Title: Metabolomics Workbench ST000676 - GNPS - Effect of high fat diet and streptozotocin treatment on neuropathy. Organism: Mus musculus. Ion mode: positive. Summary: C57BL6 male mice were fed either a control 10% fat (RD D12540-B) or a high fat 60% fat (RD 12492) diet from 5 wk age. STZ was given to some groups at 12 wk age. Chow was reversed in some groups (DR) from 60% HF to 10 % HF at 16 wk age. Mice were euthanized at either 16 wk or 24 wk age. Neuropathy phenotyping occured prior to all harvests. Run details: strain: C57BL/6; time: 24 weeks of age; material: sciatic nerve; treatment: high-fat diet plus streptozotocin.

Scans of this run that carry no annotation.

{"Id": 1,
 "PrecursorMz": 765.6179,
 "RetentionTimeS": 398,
 "peakList": [[184.0734, 13], [185.0750, 2], [580.5368, 2], [602.5320, 1], [623.4871, 1], [623.5082, 1], [624.4636, 1], [624.5052, 19], [625.5253, 3], [667.4868, 1], [707.5414, 2], [722.4785, 2], [746.5648, 1], [748.6093, 1], [763.1119, 1], [765.6164, 100]]}

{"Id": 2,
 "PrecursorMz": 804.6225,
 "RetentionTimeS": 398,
 "peakList": [[184.0726, 13], [605.5505, 34], [619.5658, 9], [621.4796, 3], [745.4771, 2], [746.5675, 100]]}

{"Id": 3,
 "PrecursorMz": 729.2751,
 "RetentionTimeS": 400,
 "peakList": [[184.0725, 8], [252.2664, 3], [264.2682, 31], [265.2707, 15], [282.2762, 4], [283.2809, 3], [284.2889, 2], [530.5202, 3], [530.5430, 3], [531.5347, 10], [548.5340, 20], [549.5399, 41], [566.5423, 6], [567.5483, 16], [710.5890, 26], [711.5922, 100]]}

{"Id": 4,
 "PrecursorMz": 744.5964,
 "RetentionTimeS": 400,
 "peakList": [[184.0731, 5], [236.2369, 3], [252.2674, 3], [264.2685, 17], [282.2790, 2], [534.5236, 8], [546.5239, 37], [548.5396, 5], [564.5344, 44], [582.5440, 5], [602.5228, 3], [603.5246, 18], [726.5869, 100], [744.5897, 60]]}

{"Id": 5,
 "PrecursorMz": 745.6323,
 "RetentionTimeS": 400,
 "peakList": [[184.0730, 11], [264.2674, 9], [265.2714, 7], [535.5267, 5], [546.5224, 6], [547.5264, 29], [549.5430, 4], [564.5340, 6], [565.5381, 33], [583.5447, 3], [604.5299, 6], [726.5898, 2], [727.5904, 100]]}

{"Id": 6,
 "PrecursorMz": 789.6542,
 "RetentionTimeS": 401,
 "peakList": [[184.0732, 15], [603.5359, 11], [604.5369, 100], [605.5512, 6], [731.6003, 43]]}

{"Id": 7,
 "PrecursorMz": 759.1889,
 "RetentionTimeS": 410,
 "peakList": [[124.9993, 3], [184.0711, 100], [185.0744, 11], [480.3091, 2], [578.5478, 2], [734.5783, 3], [735.5690, 3], [740.6061, 3], [741.6145, 5], [756.5377, 5]]}

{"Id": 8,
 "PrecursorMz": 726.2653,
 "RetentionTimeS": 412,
 "peakList": [[265.2534, 2], [290.2853, 2], [308.2948, 2], [337.2737, 27], [339.2892, 100], [388.2608, 62], [390.2767, 15], [462.2977, 12], [585.5239, 51], [708.5313, 7], [724.2197, 2]]}

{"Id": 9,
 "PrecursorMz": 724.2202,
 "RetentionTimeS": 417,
 "peakList": [[201.1579, 6], [339.2741, 5], [361.2782, 51], [364.2673, 28], [390.2755, 8], [438.2893, 11], [460.2718, 3], [577.5138, 100], [583.4956, 32], [583.5365, 19]]}

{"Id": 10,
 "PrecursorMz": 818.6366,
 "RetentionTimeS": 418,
 "peakList": [[184.0729, 13], [633.5806, 64], [677.5492, 94], [760.5844, 100]]}

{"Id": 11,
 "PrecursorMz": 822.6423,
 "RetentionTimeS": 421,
 "peakList": [[184.0733, 3], [262.2545, 3], [264.2673, 7], [612.5635, 2], [624.5712, 27], [626.5878, 2], [642.5802, 35], [660.5947, 5], [681.5745, 6], [804.6362, 100], [822.6375, 69]]}

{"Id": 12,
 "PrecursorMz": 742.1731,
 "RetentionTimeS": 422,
 "peakList": [[184.0725, 9], [250.2548, 3], [264.2667, 17], [278.2827, 8], [278.2981, 2], [389.2720, 3], [395.3284, 4], [544.5392, 13], [544.5658, 5], [562.5468, 28], [562.5756, 15], [580.5712, 4], [601.5228, 38], [603.5399, 9], [627.5286, 9], [627.5526, 7], [724.6066, 100], [725.5135, 6]]}

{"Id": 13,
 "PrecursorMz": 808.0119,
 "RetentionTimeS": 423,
 "peakList": [[184.0730, 6], [262.2535, 16], [263.2556, 10], [608.5717, 3], [609.5760, 11], [611.5940, 3], [625.5192, 4], [626.5950, 6], [627.5834, 47], [628.6083, 2], [645.5974, 9], [749.5062, 7], [749.5776, 5], [789.6407, 100], [790.6622, 2]]}

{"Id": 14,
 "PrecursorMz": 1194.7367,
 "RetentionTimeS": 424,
 "peakList": [[289.1477, 7], [588.3145, 4], [614.3278, 4], [937.1161, 6], [993.6561, 7], [1050.1920, 6], [1087.3333, 9], [1120.3546, 42], [1120.6936, 13], [1123.7218, 6], [1139.3712, 6], [1173.2559, 12], [1177.7013, 8], [1183.3839, 100], [1183.7206, 38], [1184.0565, 7], [1189.0540, 11], [1194.7330, 5]]}

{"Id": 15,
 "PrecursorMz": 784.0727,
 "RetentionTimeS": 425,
 "peakList": [[125.0005, 9], [146.9787, 6], [184.0726, 95], [185.0790, 9], [262.2526, 9], [586.5543, 26], [599.5005, 10], [600.4863, 8], [600.5134, 16], [604.5560, 25], [604.5867, 9], [622.5790, 5], [642.5609, 8], [724.4971, 29], [725.4665, 5], [759.6224, 8], [766.6234, 100], [775.6085, 7]]}

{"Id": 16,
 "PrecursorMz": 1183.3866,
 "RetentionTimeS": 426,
 "peakList": [[289.1489, 6], [588.3082, 4], [614.3284, 5], [713.3920, 3], [887.5770, 5], [937.1038, 10], [993.6493, 7], [1014.5579, 4], [1050.1923, 9], [1087.3365, 10], [1120.3556, 37], [1120.6920, 11], [1123.7188, 7], [1139.3644, 5], [1173.2549, 10], [1177.7067, 12], [1178.0376, 4], [1183.3802, 100]]}

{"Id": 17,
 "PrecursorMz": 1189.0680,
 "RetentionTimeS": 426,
 "peakList": [[289.1498, 5], [614.3307, 4], [937.1052, 6], [993.6531, 6], [1050.1925, 7], [1087.3329, 7], [1087.6650, 3], [1120.3546, 38], [1120.6930, 12], [1123.7208, 6], [1139.3672, 7], [1173.2614, 9], [1177.7068, 10], [1178.0408, 4], [1183.3812, 100], [1183.7111, 45], [1184.0514, 7], [1189.0548, 11]]}

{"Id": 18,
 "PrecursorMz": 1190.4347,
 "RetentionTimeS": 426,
 "peakList": [[289.1504, 4], [938.1122, 3], [938.6048, 3], [994.6462, 3], [1051.1996, 3], [1088.3385, 2], [1088.6705, 7], [1121.3572, 6], [1121.6970, 30], [1122.0303, 4], [1125.2333, 3], [1140.7111, 5], [1174.7611, 4], [1178.7080, 4], [1179.0497, 8], [1184.3859, 11], [1184.7200, 100], [1185.0593, 9]]}

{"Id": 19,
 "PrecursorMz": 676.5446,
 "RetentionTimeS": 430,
 "peakList": [[211.2060, 3], [229.2158, 3], [266.2816, 2], [279.2676, 3], [285.2420, 100], [294.3134, 5], [307.2987, 6], [313.2727, 69], [364.2599, 35], [392.2905, 69], [408.2553, 6], [436.2788, 4], [466.3383, 3], [535.5084, 44], [658.5179, 7]]}

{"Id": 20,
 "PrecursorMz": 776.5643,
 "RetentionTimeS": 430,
 "peakList": [[184.0738, 67], [185.0765, 24], [186.0780, 10], [313.2742, 11], [314.2777, 12], [339.2892, 10], [340.2935, 12], [341.2957, 7], [385.2740, 100], [387.2877, 8], [392.2930, 60], [508.2805, 9], [577.5208, 7], [578.5214, 13], [579.5250, 36], [597.5345, 13], [635.5390, 37], [774.1207, 7]]}

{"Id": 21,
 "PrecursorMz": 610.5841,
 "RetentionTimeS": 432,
 "peakList": [[59.0640, 3], [252.2679, 6], [264.2680, 35], [282.2783, 5], [338.2745, 2], [562.5529, 9], [574.5544, 28], [575.4937, 10], [592.5659, 100], [610.5821, 46]]}

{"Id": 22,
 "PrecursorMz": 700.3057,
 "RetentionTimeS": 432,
 "peakList": [[311.2504, 69], [311.2665, 35], [313.2787, 81], [337.2698, 48], [339.2892, 85], [364.2536, 25], [388.2619, 78], [390.2701, 100], [559.4963, 47]]}

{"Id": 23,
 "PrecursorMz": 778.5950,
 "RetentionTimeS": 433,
 "peakList": [[292.3006, 3], [385.2743, 22], [386.2774, 41], [387.2809, 30], [389.3050, 100], [390.2775, 47], [392.2916, 16], [393.2954, 21], [394.2982, 11], [509.2856, 2], [510.2877, 2], [512.3120, 9], [636.5400, 3], [637.5521, 59], [720.5940, 3], [760.5567, 9], [776.0967, 2]]}

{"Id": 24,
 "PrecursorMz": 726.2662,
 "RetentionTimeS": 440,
 "peakList": [[337.2755, 20], [339.2950, 100], [388.2561, 69], [390.2767, 24], [462.3105, 11], [585.5195, 94], [587.5410, 19]]}

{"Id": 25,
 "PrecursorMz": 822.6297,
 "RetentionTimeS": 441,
 "peakList": [[184.0728, 11], [681.5817, 12], [763.6055, 1], [764.6029, 5], [822.6304, 100]]}

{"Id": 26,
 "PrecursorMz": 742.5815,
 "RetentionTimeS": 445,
 "peakList": [[184.0703, 3], [265.2715, 3], [287.2637, 3], [305.2861, 9], [339.2859, 7], [341.3064, 5], [353.2986, 2], [390.2841, 3], [404.2914, 15], [476.3120, 9], [569.5130, 3], [587.5382, 100], [601.5257, 14], [627.5316, 29], [724.6172, 3], [725.4854, 2], [725.5222, 5], [740.1783, 3]]}

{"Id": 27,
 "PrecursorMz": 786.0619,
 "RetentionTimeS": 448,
 "peakList": [[124.9995, 3], [184.0734, 100], [588.5656, 3], [605.5947, 4], [606.5861, 3], [767.6466, 8], [768.6357, 11]]}

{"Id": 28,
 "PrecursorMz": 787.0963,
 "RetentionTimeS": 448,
 "peakList": [[124.9995, 2], [184.0733, 100], [185.0765, 7], [264.2681, 7], [576.5738, 2], [588.5701, 11], [589.5815, 3], [606.5829, 14], [607.5856, 4], [768.6286, 40], [769.6364, 15]]}

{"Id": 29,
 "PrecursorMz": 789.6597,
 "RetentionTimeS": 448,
 "peakList": [[86.0977, 4], [125.0002, 9], [184.0730, 100], [184.8561, 3], [184.9617, 6], [185.0753, 38], [524.3697, 4], [525.3735, 6], [606.5524, 3], [787.1034, 24]]}

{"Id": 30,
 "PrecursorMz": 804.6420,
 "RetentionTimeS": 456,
 "peakList": [[294.3150, 3], [307.3000, 4], [392.2921, 51], [413.3049, 100], [415.3198, 3], [536.3113, 8], [663.5685, 37], [746.6050, 5], [786.5790, 5]]}

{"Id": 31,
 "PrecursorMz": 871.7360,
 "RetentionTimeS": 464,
 "peakList": [[184.0725, 15], [685.6084, 2], [686.6149, 24], [788.6116, 4], [808.6650, 4], [813.6819, 100]]}

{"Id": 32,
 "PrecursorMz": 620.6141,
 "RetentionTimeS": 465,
 "peakList": [[252.2683, 19], [264.2684, 100], [282.2783, 14], [356.3535, 5], [590.5865, 27], [602.5134, 2], [602.5855, 89]]}

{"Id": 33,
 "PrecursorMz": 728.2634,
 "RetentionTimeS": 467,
 "peakList": [[265.2446, 3], [292.3034, 3], [308.3059, 2], [339.2880, 100], [390.2792, 44], [392.3069, 4], [419.2571, 2], [462.2743, 2], [462.3117, 2], [464.3016, 4], [587.5169, 10], [587.5480, 21]]}

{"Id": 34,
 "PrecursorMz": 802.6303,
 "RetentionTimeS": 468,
 "peakList": [[184.0727, 16], [264.2672, 3], [265.2713, 2], [592.5917, 1], [602.5875, 1], [603.5873, 3], [604.5917, 9], [606.6053, 1], [620.5944, 1], [621.6020, 3], [622.6025, 10], [640.6191, 2], [783.6520, 1], [784.6571, 38], [802.6378, 100]]}

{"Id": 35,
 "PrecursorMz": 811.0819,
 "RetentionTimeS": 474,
 "peakList": [[252.2683, 5], [264.2679, 27], [282.2790, 7], [600.6069, 6], [612.6058, 34], [613.6117, 3], [614.6216, 7], [630.6157, 79], [631.6252, 8], [648.6272, 13], [792.6678, 100], [793.6707, 16]]}

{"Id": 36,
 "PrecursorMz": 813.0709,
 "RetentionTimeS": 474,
 "peakList": [[184.0730, 31], [264.2682, 16], [265.2714, 16], [266.2751, 5], [602.6118, 2], [612.6061, 3], [613.6087, 5], [614.6135, 15], [616.6268, 2], [630.6163, 7], [631.6203, 15], [632.6230, 46], [649.6270, 2], [650.6342, 7], [792.6675, 2], [794.6742, 100], [795.6738, 7]]}

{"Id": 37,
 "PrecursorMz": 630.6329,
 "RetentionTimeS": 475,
 "peakList": [[252.2683, 11], [264.2684, 100], [282.2788, 18], [600.6072, 6], [612.6060, 30]]}

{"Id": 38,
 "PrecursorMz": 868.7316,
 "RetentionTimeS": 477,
 "peakList": [[59.0631, 3], [184.0727, 1], [264.2676, 3], [612.6047, 3], [630.6174, 13], [648.6289, 2], [792.6703, 32], [810.6807, 9], [865.9604, 1], [868.7313, 100]]}

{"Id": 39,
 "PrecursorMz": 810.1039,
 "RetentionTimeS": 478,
 "peakList": [[264.2679, 16], [612.6044, 14], [630.6163, 42], [648.6288, 7], [792.6688, 100]]}

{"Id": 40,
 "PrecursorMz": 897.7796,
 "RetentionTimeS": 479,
 "peakList": [[184.0739, 16], [264.2709, 3], [612.5938, 4], [630.6270, 14], [648.6301, 3], [690.6420, 2], [711.6244, 2], [712.6299, 27], [778.5887, 2], [792.6696, 27], [796.6520, 6], [810.6300, 2], [810.6749, 17], [810.7111, 5], [814.6725, 2], [839.6998, 100], [897.7666, 97]]}

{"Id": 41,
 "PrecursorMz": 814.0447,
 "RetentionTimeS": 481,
 "peakList": [[125.0001, 5], [184.0732, 100], [616.5974, 3], [632.6277, 3], [633.6352, 14], [634.6117, 3], [650.6398, 3], [651.6473, 18], [795.6768, 20], [796.6643, 10], [811.0827, 5]]}

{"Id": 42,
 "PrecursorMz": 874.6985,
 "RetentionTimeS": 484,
 "peakList": [[184.0727, 9], [689.6427, 41], [816.6476, 100]]}

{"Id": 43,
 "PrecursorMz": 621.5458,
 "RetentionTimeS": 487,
 "peakList": [[262.2538, 18], [263.2545, 25], [264.2667, 4], [265.2688, 7], [266.2693, 6], [280.2607, 4], [337.2723, 13], [338.2698, 6], [339.2884, 45], [340.2921, 20], [341.3061, 27], [359.3153, 5], [585.5815, 8], [602.5893, 4], [603.5370, 81], [603.5876, 100], [604.5549, 5], [621.5488, 86]]}

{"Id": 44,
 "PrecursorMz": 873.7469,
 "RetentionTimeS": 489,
 "peakList": [[184.0735, 20], [687.6252, 9], [688.6301, 100], [815.6913, 92], [816.6638, 3], [856.7101, 3]]}

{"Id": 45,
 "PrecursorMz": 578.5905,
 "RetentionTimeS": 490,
 "peakList": [[266.2838, 20], [284.2914, 2], [284.3092, 1], [312.3269, 6], [560.5764, 24], [562.7314, 1], [578.5832, 100]]}

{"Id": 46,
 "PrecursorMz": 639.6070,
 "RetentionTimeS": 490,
 "peakList": [[337.2736, 21], [338.2777, 23], [339.2905, 3], [340.2941, 3], [341.3055, 22], [342.3090, 27], [603.5345, 3], [604.5374, 100], [621.6099, 2], [622.5493, 7]]}

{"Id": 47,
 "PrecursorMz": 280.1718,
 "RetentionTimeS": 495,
 "peakList": [[121.0290, 5], [122.0310, 4], [149.0231, 100], [150.0264, 96], [205.0866, 7], [206.0887, 19]]}

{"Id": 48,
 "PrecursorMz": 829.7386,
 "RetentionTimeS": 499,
 "peakList": [[184.0729, 11], [264.2678, 8], [265.2712, 5], [619.6194, 5], [630.6169, 5], [631.6205, 29], [632.6319, 2], [633.6301, 4], [648.6270, 6], [649.6307, 36], [667.6417, 5], [794.6790, 5], [811.6828, 100], [812.6883, 5]]}

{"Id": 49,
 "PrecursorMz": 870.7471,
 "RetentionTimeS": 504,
 "peakList": [[59.0628, 4], [184.0729, 3], [264.2682, 4], [614.6221, 4], [632.6330, 16], [650.6422, 3], [794.6854, 38], [812.6974, 12], [867.9685, 2], [870.7443, 100]]}

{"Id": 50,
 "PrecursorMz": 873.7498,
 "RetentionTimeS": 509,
 "peakList": [[184.0731, 16], [676.6584, 10], [688.6299, 13], [694.6699, 25], [815.6991, 100], [856.7219, 24]]}

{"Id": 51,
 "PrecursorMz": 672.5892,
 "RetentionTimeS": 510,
 "peakList": [[143.0889, 11], [189.1670, 5], [293.2107, 12], [293.2307, 10], [311.2302, 16], [329.2598, 9], [385.2563, 6], [385.2724, 6], [387.2874, 100], [389.3080, 41], [415.3218, 6], [585.4952, 14], [606.6313, 7], [608.6300, 10], [637.5421, 10], [637.5772, 16], [655.5656, 68], [670.4265, 8]]}

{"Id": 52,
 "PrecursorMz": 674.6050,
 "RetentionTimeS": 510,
 "peakList": [[282.2725, 3], [297.2566, 2], [311.2645, 2], [311.2991, 3], [315.2718, 10], [341.2937, 4], [342.3098, 3], [389.2950, 8], [389.3092, 8], [389.3325, 2], [391.3124, 6], [639.5608, 14], [639.5943, 5], [656.6277, 2], [656.6535, 5], [657.5778, 60], [657.6317, 3], [674.6102, 100]]}

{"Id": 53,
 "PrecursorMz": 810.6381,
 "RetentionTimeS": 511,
 "peakList": [[184.0725, 2], [264.2685, 4], [390.2830, 1], [391.3186, 1], [392.2925, 5], [419.3507, 14], [420.3306, 1], [421.3716, 1], [423.3869, 1], [542.3581, 1], [612.6063, 2], [627.5250, 1], [630.6165, 11], [648.6270, 3], [669.6130, 5], [751.5241, 1], [792.6704, 23], [810.6371, 100]]}

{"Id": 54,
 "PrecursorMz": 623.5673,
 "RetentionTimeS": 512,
 "peakList": [[252.2635, 3], [264.2669, 19], [265.2739, 16], [337.2785, 4], [338.2763, 2], [339.2904, 29], [340.2934, 28], [341.3042, 9], [587.5842, 6], [587.6116, 4], [604.6140, 3], [605.5496, 27], [605.6025, 100], [606.5461, 3], [623.5760, 30]]}

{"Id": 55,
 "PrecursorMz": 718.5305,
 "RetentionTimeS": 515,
 "peakList": [[184.0693, 2], [282.2776, 94], [308.2956, 5], [313.2759, 3], [339.2882, 87], [577.5157, 17], [603.5336, 15], [700.5284, 8], [718.5356, 100]]}

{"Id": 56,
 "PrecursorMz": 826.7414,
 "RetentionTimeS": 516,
 "peakList": [[264.2688, 17], [278.2829, 2], [282.2794, 2], [616.6370, 2], [628.6385, 15], [630.6518, 3], [646.6490, 47], [664.6597, 8], [808.7007, 100]]}

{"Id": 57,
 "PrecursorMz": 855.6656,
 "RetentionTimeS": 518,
 "peakList": [[184.0732, 9], [683.5932, 5], [713.6441, 4], [714.6466, 49], [807.5844, 6], [844.6768, 61], [845.6902, 2], [855.6686, 100]]}

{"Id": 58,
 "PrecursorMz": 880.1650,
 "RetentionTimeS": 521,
 "peakList": [[184.0733, 8], [661.6244, 4], [683.5917, 9], [709.6057, 11], [710.6271, 5], [738.6202, 4], [738.6456, 4], [807.5490, 5], [807.5934, 7], [808.5862, 9], [833.6173, 4], [834.5958, 11], [844.6616, 5], [844.7019, 4], [866.6622, 100], [867.6641, 80], [871.6720, 4], [880.1613, 88]]}

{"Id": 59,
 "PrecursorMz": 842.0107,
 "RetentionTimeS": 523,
 "peakList": [[184.0733, 100], [264.2701, 5], [265.2723, 4], [643.6598, 7], [660.6566, 5], [661.6660, 37], [677.6693, 3], [679.6756, 26], [701.6460, 8], [782.6151, 4], [816.7036, 3], [823.7125, 84], [837.6763, 6], [838.6347, 5], [838.6805, 7], [839.0334, 3], [839.6347, 3], [839.7079, 3]]}

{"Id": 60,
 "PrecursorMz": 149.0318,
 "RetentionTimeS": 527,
 "peakList": [[65.0408, 89], [80.0266, 3], [93.0343, 47], [121.0285, 100]]}

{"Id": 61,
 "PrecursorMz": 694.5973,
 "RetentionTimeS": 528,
 "peakList": [[263.2380, 2], [313.2709, 1], [393.2978, 3], [395.3148, 3], [397.3297, 22], [407.3130, 4], [409.3300, 1], [421.3311, 22], [423.3469, 2], [575.5021, 28], [579.5269, 7], [589.5096, 5], [603.5360, 3], [676.6487, 2], [692.3658, 1], [694.5923, 100]]}

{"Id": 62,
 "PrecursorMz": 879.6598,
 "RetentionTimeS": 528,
 "peakList": [[184.0757, 3], [696.6054, 3], [709.6138, 7], [737.6261, 3], [738.6363, 11], [738.6719, 2], [807.5746, 8], [820.5787, 3], [820.6091, 2], [821.6785, 2], [833.5934, 9], [833.6254, 3], [844.6678, 3], [845.6903, 4], [866.6587, 100], [867.6682, 3], [870.6926, 6], [871.7003, 7]]}

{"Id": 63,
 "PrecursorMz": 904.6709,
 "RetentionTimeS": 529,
 "peakList": [[184.0724, 6], [845.6796, 13], [846.6833, 100]]}

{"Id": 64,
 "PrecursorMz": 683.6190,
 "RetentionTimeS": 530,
 "peakList": [[383.3154, 35], [384.3186, 39], [409.3296, 57], [410.3339, 75], [411.3463, 6], [412.3483, 8], [437.3590, 3], [438.3644, 6], [549.4871, 6], [550.4866, 22], [577.5168, 14], [578.5189, 100], [666.5640, 3]]}

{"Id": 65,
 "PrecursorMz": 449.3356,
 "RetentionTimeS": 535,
 "peakList": [[59.0631, 44], [321.2104, 13], [322.2148, 6], [386.3399, 2], [393.3170, 9], [394.3166, 4], [449.3351, 100]]}

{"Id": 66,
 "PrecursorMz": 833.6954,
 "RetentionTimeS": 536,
 "peakList": [[184.0728, 5], [690.6448, 21], [691.6484, 22], [692.6523, 100]]}

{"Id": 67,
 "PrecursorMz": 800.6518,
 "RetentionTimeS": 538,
 "peakList": [[184.0716, 3], [264.2682, 3], [339.2899, 1], [390.2759, 2], [392.2930, 2], [395.3440, 1], [395.3630, 1], [409.3682, 5], [411.3825, 5], [590.5897, 2], [602.5812, 5], [620.6024, 9], [638.5977, 2], [638.6489, 1], [659.6100, 10], [685.5964, 1], [782.6459, 22], [800.6489, 100]]}

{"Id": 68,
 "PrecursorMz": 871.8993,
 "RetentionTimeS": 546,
 "peakList": [[184.0729, 100], [185.0749, 8], [869.9230, 5]]}

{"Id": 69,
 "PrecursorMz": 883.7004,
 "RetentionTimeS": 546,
 "peakList": [[184.0729, 9], [711.6237, 6], [835.6125, 11], [872.7084, 100], [873.7111, 5], [883.6949, 26]]}

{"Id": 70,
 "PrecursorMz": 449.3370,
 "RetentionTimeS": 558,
 "peakList": [[59.0630, 42], [59.0880, 1], [449.3392, 100]]}

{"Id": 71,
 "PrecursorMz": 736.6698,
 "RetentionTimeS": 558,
 "peakList": [[263.2375, 3], [265.2533, 3], [409.3306, 17], [435.3471, 21], [437.3629, 100], [439.3762, 34], [463.3796, 28], [465.3932, 5], [491.4094, 6], [493.4264, 2], [521.4582, 3], [547.4677, 2], [549.4847, 11], [575.5035, 27], [603.5356, 83], [631.5665, 17], [701.5848, 3], [719.6177, 6]]}

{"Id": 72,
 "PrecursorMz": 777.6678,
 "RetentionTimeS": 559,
 "peakList": [[59.0625, 6], [184.0781, 1], [385.2766, 4], [386.2806, 3], [392.2821, 1], [392.3061, 1], [592.5402, 2], [603.5364, 3], [604.5369, 2], [636.5222, 1], [636.5643, 2], [641.6353, 2], [659.6554, 2], [662.5845, 1], [662.6165, 7], [662.6396, 5], [717.5651, 2], [777.6641, 100]]}

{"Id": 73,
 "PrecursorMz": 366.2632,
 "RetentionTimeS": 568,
 "peakList": [[88.1128, 100], [366.2643, 22]]}

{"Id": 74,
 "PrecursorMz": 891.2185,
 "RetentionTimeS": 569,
 "peakList": [[184.0712, 15], [575.5023, 42], [577.5228, 37], [591.4977, 100], [592.5068, 21], [593.5063, 20], [595.4730, 10], [601.5233, 10], [603.5311, 38], [616.4885, 9], [617.5100, 63], [618.5242, 12], [619.5227, 25], [872.7100, 40], [873.7178, 67], [886.7321, 40], [887.7270, 42], [891.2059, 44]]}
